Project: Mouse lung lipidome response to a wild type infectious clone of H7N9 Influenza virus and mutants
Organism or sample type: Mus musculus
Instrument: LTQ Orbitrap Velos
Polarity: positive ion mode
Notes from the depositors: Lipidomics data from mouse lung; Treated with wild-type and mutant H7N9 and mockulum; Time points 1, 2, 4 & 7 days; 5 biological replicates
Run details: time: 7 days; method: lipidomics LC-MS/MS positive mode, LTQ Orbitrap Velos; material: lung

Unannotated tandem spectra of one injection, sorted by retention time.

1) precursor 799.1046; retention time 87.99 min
184.071	15
393.397	8
411.063	10
429.233	9
467.218	9
525.487	10
539.564	8
547.421	9
553.633	9
604.993	12
657.757	15
710.467	9
711.596	12
725.669	10
737.769	16
739.665	100
740.692	46
741.778	12
755.704	30
756.524	9
780.743	53
781.791	85

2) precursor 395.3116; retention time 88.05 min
109.064	10
111.047	8
123.089	15
151.191	12
165.157	11
193.051	9
207.173	8
251.112	6
279.239	7
281.223	9
293.264	7
295.188	7
307.291	16
321.281	9
335.254	34
336.248	6
337.311	8
349.258	16
351.380	8
359.418	21
377.321	100
378.316	18

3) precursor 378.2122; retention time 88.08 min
99.110	14
101.137	9
111.088	8
113.086	8
115.047	8
123.005	13
141.094	13
155.097	8
185.051	8
263.249	8
265.223	9
279.222	11
289.316	8
318.308	15
319.207	14
320.196	12
321.254	7
336.256	8
343.335	9
359.216	15
360.330	100
361.180	47

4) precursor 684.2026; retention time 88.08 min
100.112	5
149.045	33
167.055	6
221.084	38
223.065	7
225.043	32
239.095	18
281.051	13
285.009	22
299.061	16
341.018	69
355.070	60
359.029	100
400.985	13
418.997	7
429.089	36
475.005	5
569.405	6

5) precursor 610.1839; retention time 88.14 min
149.045	19
221.084	31
239.095	13
266.999	6
281.051	17
283.263	11
285.010	29
299.062	19
344.976	5
355.070	100
400.984	12
415.037	10
418.995	6

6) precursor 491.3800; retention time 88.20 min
269.197	5
291.239	5
329.211	5
333.140	6
377.321	6
379.238	5
391.308	6
403.342	18
417.360	10
431.351	36
432.313	8
433.339	25
435.393	18
445.487	5
446.411	5
450.080	10
455.260	11
456.273	5
473.388	100
474.374	12
475.143	7
482.684	11

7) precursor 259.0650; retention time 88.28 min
101.119	12
119.036	9
135.005	15
150.885	9
156.900	48
169.077	12
171.125	8
173.109	11
174.172	9
184.182	8
185.199	19
199.156	62
213.046	13
215.152	16
216.187	11
217.044	86
217.944	13
224.154	31
227.245	13
241.125	100
242.033	86
245.134	10

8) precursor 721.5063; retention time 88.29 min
123.042	4
184.073	100
185.077	13

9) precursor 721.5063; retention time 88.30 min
184.020	48
309.264	13
461.320	13
485.378	11
507.373	13
519.519	11
533.393	22
551.653	12
575.365	11
580.698	11
591.374	19
597.610	28
621.617	14
623.602	25
633.472	17
647.538	16
660.745	18
661.467	100
663.412	23
689.417	17
703.003	27
703.708	64

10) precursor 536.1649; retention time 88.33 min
100.112	5
147.066	5
149.045	74
167.055	15
221.084	14
223.063	8
225.043	9
239.094	6
281.051	83
299.062	100
326.965	10
341.018	10
344.976	33
359.029	15
415.037	17
417.857	5

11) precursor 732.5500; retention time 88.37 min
183.969	100
591.628	4
672.591	9
714.693	20
715.629	17

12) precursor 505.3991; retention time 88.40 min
179.113	8
269.136	7
277.147	7
283.190	11
363.128	7
391.291	8
416.053	8
417.308	23
423.309	6
431.239	16
432.101	8
445.275	30
447.195	14
448.143	8
460.542	7
462.305	6
469.698	6
470.315	6
487.441	100
488.412	24
494.310	6
496.862	18

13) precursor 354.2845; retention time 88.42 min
103.082	100
175.019	70
336.352	7
337.186	33

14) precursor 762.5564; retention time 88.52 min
184.097	34
577.660	6
607.514	9
663.473	100
664.450	5
702.633	4
744.655	9

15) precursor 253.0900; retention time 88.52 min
100.112	5
108.927	45
116.968	5
126.937	12
132.963	15
150.974	5
168.984	100
179.068	6
195.036	5
195.101	4
211.031	24

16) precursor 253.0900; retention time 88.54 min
123.073	6
168.922	12
179.099	4
193.041	18
195.026	21
196.859	5
207.225	7
210.961	100
217.236	14
235.230	65

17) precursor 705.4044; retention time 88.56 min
123.042	17
125.000	5
134.180	5
175.103	5
181.083	16
184.073	100
185.077	10
195.099	9
255.120	9
259.065	85
273.341	6
327.078	11
338.324	5
433.128	6
453.216	11
468.789	6
469.330	10
538.974	5
582.997	6
601.946	5
608.580	6
638.806	5

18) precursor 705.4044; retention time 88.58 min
183.982	7
258.993	60
469.328	100
575.404	5
579.393	10
631.373	5
645.614	11
647.519	4
687.680	20

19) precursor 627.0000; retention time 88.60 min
195.041	14
325.178	14
341.270	54
352.964	35
395.234	14
421.218	19
439.209	16
451.070	31
497.297	22
539.363	15
540.927	50
542.084	14
553.501	17
566.517	15
567.377	57
568.385	20
569.180	60
584.945	100
585.981	14
608.479	58
609.499	67
610.505	20

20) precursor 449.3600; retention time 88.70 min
85.111	15
86.112	10
99.073	23
141.085	83
142.112	56
143.164	12
148.906	7
289.165	42
290.180	87
291.155	100
307.154	8
308.261	28
309.244	43
361.262	9
387.312	5
389.376	26
391.342	11
413.398	8
431.369	71
432.251	14
433.177	10
449.365	50

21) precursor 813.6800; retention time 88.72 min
183.982	100
628.565	20
673.668	5
728.476	5
753.643	9
754.664	9
755.694	6
794.978	6
795.716	34
796.576	6

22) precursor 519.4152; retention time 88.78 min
181.093	8
255.096	9
281.192	8
313.294	7
325.201	7
327.161	9
371.343	8
387.177	11
431.217	14
443.271	6
445.322	17
457.510	8
459.423	20
461.356	23
473.548	7
475.461	8
477.401	6
483.468	12
500.514	10
501.458	100
502.450	25
503.306	7

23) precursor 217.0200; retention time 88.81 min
109.061	5
115.058	10
122.995	4
129.060	11
135.036	5
142.977	6
147.144	10
155.007	45
157.050	100
158.000	6
159.051	7
161.189	9
171.115	5
172.977	61
175.200	21
175.936	47
183.063	12
185.176	10
189.138	10
199.002	72
199.932	8

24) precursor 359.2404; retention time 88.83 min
123.048	15
137.020	19
155.027	10
179.189	8
197.139	11
211.030	18
213.139	9
215.263	8
237.135	10
239.093	10
253.138	11
255.095	12
267.166	11
271.156	23
285.291	15
287.214	11
299.184	35
301.111	23
303.207	9
313.237	12
341.276	100
342.244	41

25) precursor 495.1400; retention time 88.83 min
259.065	100
383.141	5
439.203	17

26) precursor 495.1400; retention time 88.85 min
258.992	100
435.278	5
439.222	21
476.481	4
477.373	6

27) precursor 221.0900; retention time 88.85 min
102.953	5
104.968	12
116.968	9
118.984	100
132.999	6
161.031	58
179.041	21
221.088	93

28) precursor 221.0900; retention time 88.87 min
59.080	5
121.145	11
133.083	5
149.187	15
151.186	8
161.163	47
162.085	6
163.096	17
165.133	20
175.222	17
177.132	5
179.130	19
193.073	12
203.169	100
204.202	9

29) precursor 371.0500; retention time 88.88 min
116.968	16
195.036	100
268.950	8
310.997	10
329.007	12
353.044	4
371.055	5

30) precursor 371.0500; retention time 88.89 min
128.968	21
146.930	19
194.989	19
239.060	5
241.088	30
253.135	5
255.131	7
259.133	84
268.196	7
283.103	8
294.897	14
297.238	5
311.074	13
313.057	4
328.958	100
352.258	10
353.168	43
354.362	9
355.049	37

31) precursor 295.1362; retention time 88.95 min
123.117	6
137.058	5
149.020	6
156.971	4
165.081	4
177.107	4
179.082	4
181.140	5
193.118	4
195.050	4
206.988	7
217.113	4
221.145	5
235.131	16
236.238	5
237.028	100
238.195	4
249.127	6
253.100	6
259.201	11
277.131	87
278.153	6

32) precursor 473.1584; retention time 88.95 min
100.112	5
103.075	13
116.968	37
123.042	13
181.082	6
193.084	6
195.036	100
197.077	5
209.079	8
237.083	12
237.112	4
255.120	10
267.120	15
281.135	7
296.943	16
305.093	6
325.161	7
341.158	4
361.157	13
417.217	9

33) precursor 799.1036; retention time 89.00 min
95.085	5
100.112	12
109.103	6
116.968	5
123.042	7
140.080	5
146.982	12
181.084	9
184.073	100
224.185	4
253.142	5
284.112	5
379.663	5
393.218	5
429.065	39
462.076	5
524.373	5
657.689	5
710.309	5
739.563	14
755.505	5
776.973	5

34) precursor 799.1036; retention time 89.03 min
184.016	16
429.148	9
525.440	10
553.512	6
604.829	10
605.498	7
657.559	16
658.710	7
710.630	6
711.643	11
723.554	7
725.665	7
737.069	10
738.230	16
739.561	100
740.786	46
741.626	13
754.580	8
755.558	13
756.586	16
780.748	30
781.725	50

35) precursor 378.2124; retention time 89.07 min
97.090	10
99.009	16
101.111	13
113.085	10
115.103	8
123.142	7
140.989	8
195.217	8
248.197	13
279.063	7
291.192	9
301.226	8
318.226	22
319.323	18
320.217	18
336.293	8
342.300	10
343.246	22
359.362	16
360.272	100
361.243	55
362.099	11

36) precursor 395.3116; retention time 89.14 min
95.108	6
109.128	9
123.089	9
137.175	6
151.102	16
165.185	10
179.153	6
193.164	10
205.158	5
251.247	5
265.190	5
293.271	6
307.305	11
321.205	6
335.247	29
337.227	11
349.290	13
351.298	5
353.386	9
359.324	22
377.342	100
378.320	18

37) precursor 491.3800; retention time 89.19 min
270.338	6
309.255	5
361.292	5
375.350	5
379.189	5
391.379	8
392.335	5
403.340	15
406.207	5
417.176	9
429.412	7
431.394	31
433.469	12
435.215	16
445.447	6
446.653	5
449.318	5
449.998	7
455.335	8
473.393	100
474.364	17
482.816	10

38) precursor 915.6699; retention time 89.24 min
469.395	100
855.849	6
897.941	7

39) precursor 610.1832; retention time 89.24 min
100.112	5
149.045	45
167.055	8
221.084	50
225.043	6
239.095	27
255.232	4
266.999	19
268.979	4
281.051	32
283.263	24
285.010	100
299.062	38
326.966	5
344.976	14
355.070	73
400.984	23
415.036	6
418.995	15

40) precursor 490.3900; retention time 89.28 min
309.184	7
331.084	6
349.359	6
361.833	6
391.216	75
395.223	6
396.437	6
402.362	18
403.276	9
405.201	19
416.424	13
429.313	7
430.382	28
431.347	12
432.397	10
433.350	10
435.317	9
445.316	22
455.351	20
472.288	100
473.330	56
481.336	8

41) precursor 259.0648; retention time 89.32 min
109.136	4
113.125	10
118.981	5
123.032	5
123.981	5
128.917	5
157.016	32
159.173	5
163.179	12
175.053	20
177.145	13
199.040	25
200.035	8
201.107	15
203.140	10
213.133	14
214.117	6
216.971	100
218.179	6
231.182	20
241.177	97
242.149	52

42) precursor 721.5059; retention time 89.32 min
123.042	6
184.073	100
185.077	14

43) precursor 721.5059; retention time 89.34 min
183.993	57
475.369	13
479.337	14
485.352	19
503.403	13
517.364	13
533.346	22
551.481	16
591.427	22
595.309	22
597.517	20
623.542	15
633.484	25
645.490	17
647.517	23
661.517	100
663.544	24
677.347	14
685.615	18
687.532	12
703.617	93
704.700	28

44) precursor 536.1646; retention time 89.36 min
100.112	4
147.066	5
149.045	65
167.055	13
221.084	14
223.063	9
225.043	9
239.095	5
281.051	80
299.062	100
326.965	11
341.018	9
344.976	34
359.028	13
415.037	19
417.856	6

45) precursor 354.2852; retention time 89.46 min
103.050	100
175.085	69
337.237	31

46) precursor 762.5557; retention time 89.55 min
183.990	34
607.409	12
621.618	5
663.424	100
744.564	9
745.611	7

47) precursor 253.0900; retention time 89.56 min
100.112	5
108.927	42
116.968	5
126.937	10
132.963	15
150.974	5
168.984	100
179.068	6
195.037	4
211.031	24

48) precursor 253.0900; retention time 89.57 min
123.103	6
168.965	9
179.040	8
192.973	16
194.944	16
197.123	4
207.200	7
210.973	100
217.156	10
235.129	50

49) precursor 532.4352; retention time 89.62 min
253.102	4
325.225	4
327.204	5
400.315	5
403.222	4
414.408	4
433.345	18
444.336	4
445.365	7
458.367	6
460.434	5
470.327	5
471.381	6
472.299	11
473.303	5
474.334	10
475.368	8
476.288	5
496.435	6
497.286	10
514.405	43
515.328	100

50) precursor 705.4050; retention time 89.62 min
123.041	8
181.083	9
184.073	82
185.076	10
195.099	6
197.078	5
253.139	5
255.120	6
259.065	100
373.753	5
453.217	11
469.327	26
528.287	4
579.359	15
705.399	10

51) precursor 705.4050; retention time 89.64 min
184.045	6
258.967	60
469.300	100
575.364	4
579.319	7
645.565	12
687.639	17

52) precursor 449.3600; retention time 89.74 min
85.084	29
99.092	21
100.093	12
141.047	85
142.086	61
143.031	15
148.980	6
289.158	37
290.146	98
291.114	100
307.173	9
308.156	25
309.160	29
361.308	13
375.423	8
389.259	29
391.314	15
403.304	6
413.401	7
431.312	81
432.425	10
433.100	6

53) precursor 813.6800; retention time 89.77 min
183.980	100
628.579	17
673.559	4
728.643	4
753.578	10
754.555	8
755.650	7
756.612	5
771.434	5
795.714	38
796.728	4

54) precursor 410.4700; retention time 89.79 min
123.068	1
216.946	12
217.973	1
253.137	1
281.010	1
307.309	1
311.208	1
325.049	1
349.281	1
350.205	4
351.203	1
352.202	1
353.141	1
365.292	1
369.214	1
374.279	1
375.264	1
392.295	9
393.223	4
410.475	100

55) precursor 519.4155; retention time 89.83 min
195.123	9
253.113	9
255.170	11
283.212	8
313.272	9
327.260	8
371.265	10
387.160	8
403.210	8
419.392	8
431.379	10
445.366	21
457.395	11
459.391	40
461.354	29
475.470	8
483.519	10
484.478	7
500.930	20
501.547	100
502.521	29
503.347	13

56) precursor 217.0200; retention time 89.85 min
115.040	16
137.141	5
141.967	6
142.930	7
147.162	11
155.056	40
157.063	91
158.074	27
159.166	10
161.089	16
171.110	6
173.096	38
175.110	34
175.990	45
185.117	8
189.176	13
199.064	100
199.905	15

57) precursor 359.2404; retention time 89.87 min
123.079	16
149.138	7
195.155	8
197.086	7
211.019	18
226.989	10
233.215	11
237.114	11
239.133	9
271.118	35
285.236	17
291.170	6
299.097	36
301.159	12
303.209	9
313.239	10
315.276	8
317.158	16
323.226	8
341.202	100
342.194	44
343.338	8

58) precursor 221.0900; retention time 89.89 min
102.953	3
104.968	8
116.968	6
118.984	75
132.999	5
161.031	49
179.041	17
221.088	100

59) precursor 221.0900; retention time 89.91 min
95.078	4
119.092	6
123.124	8
125.144	5
135.115	5
149.154	7
151.093	9
161.133	39
163.101	20
165.131	17
175.113	9
177.054	6
177.949	10
179.045	14
193.153	9
203.144	100

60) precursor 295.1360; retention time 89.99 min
123.120	7
137.088	5
177.206	4
179.167	6
221.171	5
235.179	10
237.077	100
238.117	6
249.231	5
251.223	5
253.194	7
259.275	10
267.247	5
277.207	75
278.268	8

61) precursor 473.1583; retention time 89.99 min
100.112	4
103.075	10
109.101	5
116.968	38
123.042	11
181.083	8
193.083	4
195.036	100
195.099	4
197.079	5
209.079	9
237.083	12
255.120	5
267.119	10
281.136	4
296.942	13
305.093	7
313.163	6
325.163	5
341.158	4
361.159	13
417.220	9

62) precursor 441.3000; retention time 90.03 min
137.003	9
237.107	12
251.052	18
253.102	11
259.058	11
268.998	27
283.192	24
293.097	9
295.195	11
301.211	9
309.177	18
311.127	24
315.132	29
325.132	10
353.148	25
367.163	22
381.250	37
383.147	14
395.437	12
405.242	13
423.285	100
424.280	42
